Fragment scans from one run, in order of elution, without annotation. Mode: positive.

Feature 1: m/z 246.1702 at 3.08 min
[
95.084/10
98.058/20
105.071/8
119.081/13
120.082/69
123.075/9
135.086/8
137.096/11
140.105/17
141.110/8
149.097/8
153.072/15
154.073/100
155.076/22
158.100/9
163.089/8
172.114/10
186.114/9
186.139/32
216.090/9
217.133/13
220.109/12
]

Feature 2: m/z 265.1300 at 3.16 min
[
107.056/3
131.075/6
136.060/13
137.046/100
138.051/11
147.047/3
151.076/3
151.127/3
152.106/3
153.027/3
155.051/5
164.060/8
166.076/3
176.108/4
178.064/3
184.081/3
194.080/3
202.118/7
205.117/6
220.115/4
231.063/4
263.178/6
]

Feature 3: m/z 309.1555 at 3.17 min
[
107.043/8
134.096/7
136.107/7
137.044/100
137.101/8
138.053/12
145.096/7
174.132/8
176.109/7
177.105/8
179.057/8
194.098/7
194.122/15
209.131/7
232.143/9
234.111/7
235.078/7
262.157/9
290.087/7
290.181/18
295.136/7
307.161/29
]

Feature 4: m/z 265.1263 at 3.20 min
[
110.031/6
119.036/8
136.073/7
137.045/100
137.083/6
138.056/6
150.096/6
151.096/5
162.099/7
164.076/8
177.106/6
178.161/5
184.039/5
194.117/5
220.111/5
220.135/8
221.169/5
234.158/5
235.156/5
248.122/6
248.167/22
263.185/7
]

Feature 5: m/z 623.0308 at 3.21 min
[
269.936/8
287.944/5
289.943/7
290.932/6
329.957/5
331.953/15
351.955/10
353.953/5
393.973/23
395.967/5
411.979/5
413.977/16
415.974/12
455.988/21
457.976/7
475.992/20
477.988/36
478.999/5
540.005/100
541.010/9
558.019/35
623.031/98
]

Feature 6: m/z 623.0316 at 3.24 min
[
269.938/5
287.951/5
289.942/8
290.931/5
329.956/7
331.953/13
351.961/9
353.955/5
393.969/23
411.980/4
413.978/14
415.971/13
416.957/4
455.988/25
457.981/7
475.985/22
477.988/35
478.976/5
540.006/95
541.007/13
558.017/29
623.030/100
]

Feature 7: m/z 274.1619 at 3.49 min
[
104.105/28
122.064/13
125.007/13
136.060/68
137.045/16
137.063/16
139.112/17
168.169/13
172.140/14
179.125/14
184.076/100
185.080/17
211.151/11
214.173/15
216.137/12
228.195/12
245.075/14
257.131/15
258.123/13
262.217/21
272.180/21
272.201/22
]

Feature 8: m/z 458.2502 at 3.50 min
[
104.106/21
105.111/7
109.098/7
112.045/5
120.089/5
125.005/5
137.046/7
175.113/6
184.032/6
184.072/100
185.082/7
190.959/6
212.163/6
233.120/5
267.110/5
282.171/5
394.190/5
408.190/5
426.194/9
426.232/11
456.236/5
458.256/9
]

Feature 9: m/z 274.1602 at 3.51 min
[
98.986/5
104.107/46
122.060/6
125.000/17
136.060/5
136.071/5
137.082/3
178.124/4
179.129/14
184.072/100
184.168/3
185.076/7
192.140/9
206.154/3
220.169/19
221.171/3
230.176/5
234.144/4
248.166/3
262.216/25
263.220/6
272.201/5
]

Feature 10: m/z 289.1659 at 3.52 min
[
104.107/35
125.002/9
137.046/14
145.096/6
161.126/8
178.118/5
184.074/100
191.118/6
196.182/22
198.185/11
204.137/17
205.140/6
206.115/6
218.144/10
220.172/5
226.175/6
244.184/6
255.194/6
260.201/12
272.133/6
287.170/9
287.218/7
]

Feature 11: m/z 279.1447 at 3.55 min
[
119.085/8
122.050/6
136.058/6
137.046/100
138.047/7
139.110/6
149.108/11
150.065/7
161.072/5
189.105/7
193.164/6
197.079/7
204.043/5
206.119/8
216.137/11
221.138/5
234.148/18
244.173/7
261.230/5
262.184/30
277.193/11
279.142/11
]

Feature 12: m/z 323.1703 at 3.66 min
[
109.033/4
125.003/4
137.045/100
137.100/3
138.048/15
150.058/4
151.070/3
162.064/4
164.078/4
172.075/3
182.063/3
184.072/8
190.961/4
257.078/3
260.168/5
276.145/3
278.155/3
304.196/7
305.165/4
306.188/4
321.159/4
321.203/5
]

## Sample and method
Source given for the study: animalia
MS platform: maXis
Preparation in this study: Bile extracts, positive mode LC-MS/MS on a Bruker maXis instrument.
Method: positive mode LC-MS/MS, maXis
Material: bile
Title: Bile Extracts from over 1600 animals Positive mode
